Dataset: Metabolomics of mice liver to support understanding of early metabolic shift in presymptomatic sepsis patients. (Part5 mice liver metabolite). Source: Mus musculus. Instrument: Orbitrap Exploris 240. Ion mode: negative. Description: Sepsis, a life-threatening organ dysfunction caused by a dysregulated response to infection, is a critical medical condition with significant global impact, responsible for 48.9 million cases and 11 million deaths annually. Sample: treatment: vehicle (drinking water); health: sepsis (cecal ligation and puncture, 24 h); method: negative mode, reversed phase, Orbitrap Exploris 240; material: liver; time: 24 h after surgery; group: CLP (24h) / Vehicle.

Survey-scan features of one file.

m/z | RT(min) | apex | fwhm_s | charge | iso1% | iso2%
271.228 | 11.56 | 4.2e4 | 5 | - | - | -
176.949 | 11.56 | 3.8e4 | 27 | - | - | -
186.934 | 11.57 | 4.1e4 | 29 | - | - | -
219.951 | 11.58 | 9.5e4 | 3 | - | - | -
302.874 | 11.58 | 3.9e4 | 45 | - | - | -
619.766 | 11.59 | 4.8e4 | 20 | - | - | -
171.947 | 11.61 | 4.2e4 | 3 | - | - | -
223.901 | 11.62 | 1.5e5 | 26 | - | - | -
673.742 | 11.62 | 4.7e4 | 24 | - | - | -
407.879 | 11.62 | 4.0e4 | 16 | - | - | -
219.951 | 11.63 | 1.1e5 | 10 | - | - | -
159.887 | 11.66 | 4.0e4 | 24 | - | - | -
550.799 | 11.67 | 3.7e4 | 8 | - | - | -
248.922 | 11.67 | 3.6e4 | 15 | - | - | -
124.891 | 11.68 | 3.7e4 | 31 | - | - | -
339.233 | 11.69 | 5.4e4 | 5 | - | - | -
224.909 | 11.69 | 4.5e4 | 34 | - | - | -
321.872 | 11.69 | 3.9e4 | 20 | - | - | -
541.823 | 11.69 | 3.9e4 | 7 | - | - | -
147.942 | 11.70 | 4.3e4 | 16 | - | - | -
238.858 | 11.73 | 3.9e4 | 30 | - | - | -
146.884 | 11.73 | 3.9e4 | 14 | - | - | -
670.029 | 11.74 | 6.7e4 | 5 | - | - | -
672.780 | 11.74 | 4.5e4 | 69 | - | - | -
680.058 | 11.76 | 1.2e5 | 5 | 1 | 51 | 35
671.029 | 11.76 | 4.8e4 | 4 | - | - | -
672.026 | 11.76 | 4.6e4 | 5 | - | - | -
174.926 | 11.77 | 4.2e4 | 32 | - | - | -
527.808 | 11.78 | 2.8e5 | 3 | - | - | -
116.929 | 11.78 | 2.4e5 | 3 | - | - | -
99.926 | 11.78 | 2.3e5 | 3 | - | - | -
98.939 | 11.78 | 2.0e5 | 3 | - | - | -
91.912 | 11.78 | 1.8e5 | 182 | - | - | -
130.937 | 11.78 | 1.8e5 | 3 | - | - | -
183.856 | 11.78 | 1.7e5 | 3 | - | - | -
145.924 | 11.78 | 1.7e5 | 3 | - | - | -
338.874 | 11.78 | 1.7e5 | 3 | - | - | -
132.923 | 11.78 | 1.6e5 | 3 | - | - | -
498.785 | 11.78 | 1.2e5 | 6 | - | - | -
134.895 | 11.78 | 1.0e5 | 3 | - | - | -
597.790 | 11.78 | 9.7e4 | 3 | - | - | -
241.914 | 11.78 | 9.4e4 | 9 | - | - | -
102.934 | 11.78 | 8.8e4 | 14 | - | - | -
158.939 | 11.78 | 8.7e4 | 3 | - | - | -
127.942 | 11.78 | 7.9e4 | 7 | - | - | -
350.858 | 11.78 | 6.9e4 | 3 | - | - | -
147.947 | 11.78 | 6.1e4 | 6 | - | - | -
114.949 | 11.78 | 5.9e4 | 4 | - | - | -
561.865 | 11.78 | 5.5e4 | 3 | - | - | -
202.929 | 11.78 | 5.4e4 | 4 | - | - | -
165.894 | 11.78 | 4.5e4 | 9 | - | - | -
171.947 | 11.78 | 4.4e4 | 12 | - | - | -
678.796 | 11.78 | 4.2e4 | 9 | - | - | -
271.874 | 11.78 | 4.2e4 | 13 | - | - | -
157.863 | 11.78 | 4.0e4 | 30 | - | - | -
181.908 | 11.78 | 3.9e4 | 7 | - | - | -
426.829 | 11.78 | 3.9e4 | 20 | - | - | -
365.884 | 11.79 | 4.4e4 | 36 | - | - | -
517.779 | 11.79 | 4.4e4 | 19 | - | - | -
289.895 | 11.80 | 4.4e4 | 12 | - | - | -
679.705 | 11.87 | 4.3e4 | 5 | - | - | -
256.921 | 11.87 | 4.0e4 | 5 | - | - | -
101.981 | 11.87 | 3.9e4 | 6 | - | - | -
747.692 | 11.90 | 5.2e4 | 21 | - | - | -
624.754 | 11.90 | 4.7e4 | 67 | - | - | -
357.922 | 11.90 | 4.0e4 | 51 | - | - | -
748.724 | 11.91 | 4.0e4 | 7 | - | - | -
304.915 | 11.92 | 5.5e4 | 5 | - | - | -
474.193 | 11.92 | 4.4e4 | 58 | - | - | -
669.750 | 11.92 | 4.0e4 | 6 | - | - | -
142.929 | 11.93 | 4.1e4 | 6 | - | - | -
123.902 | 11.94 | 2.8e5 | 203 | - | - | -
219.951 | 11.94 | 1.4e5 | 22 | - | - | -
175.962 | 11.94 | 7.5e4 | 9 | - | - | -
162.934 | 11.94 | 5.1e4 | 16 | - | - | -
550.799 | 11.94 | 4.7e4 | 37 | - | - | -
218.952 | 11.94 | 4.5e4 | 37 | - | - | -
285.853 | 11.94 | 4.5e4 | 16 | - | - | -
262.858 | 11.94 | 3.6e4 | 13 | - | - | -
251.915 | 11.94 | 3.6e4 | 9 | - | - | -
561.865 | 11.94 | 3.6e4 | 10 | - | - | -
294.880 | 11.95 | 4.2e4 | 49 | - | - | -
223.951 | 11.96 | 4.3e4 | 77 | - | - | -
451.808 | 11.99 | 4.1e4 | 49 | - | - | -
191.946 | 11.99 | 3.8e4 | 41 | - | - | -
102.934 | 12.00 | 7.9e4 | 10 | - | - | -
358.841 | 12.00 | 4.3e4 | 163 | - | - | -
486.786 | 12.01 | 4.8e4 | 37 | - | - | -
251.938 | 12.01 | 3.8e4 | 55 | - | - | -
464.803 | 12.02 | 4.3e4 | 77 | - | - | -
356.129 | 12.04 | 4.0e4 | 5 | - | - | -
619.767 | 12.07 | 4.3e4 | 65 | - | - | -
224.909 | 12.09 | 4.3e4 | 39 | - | - | -
84.991 | 12.09 | 3.7e4 | 19 | - | - | -
199.900 | 12.11 | 4.9e4 | 284 | - | - | -
517.779 | 12.11 | 4.4e4 | 28 | - | - | -
308.864 | 12.11 | 4.2e4 | 13 | - | - | -
147.947 | 12.12 | 3.6e4 | 10 | - | - | -
219.951 | 12.16 | 1.1e5 | 7 | - | - | -
324.908 | 12.17 | 3.6e4 | 23 | - | - | -
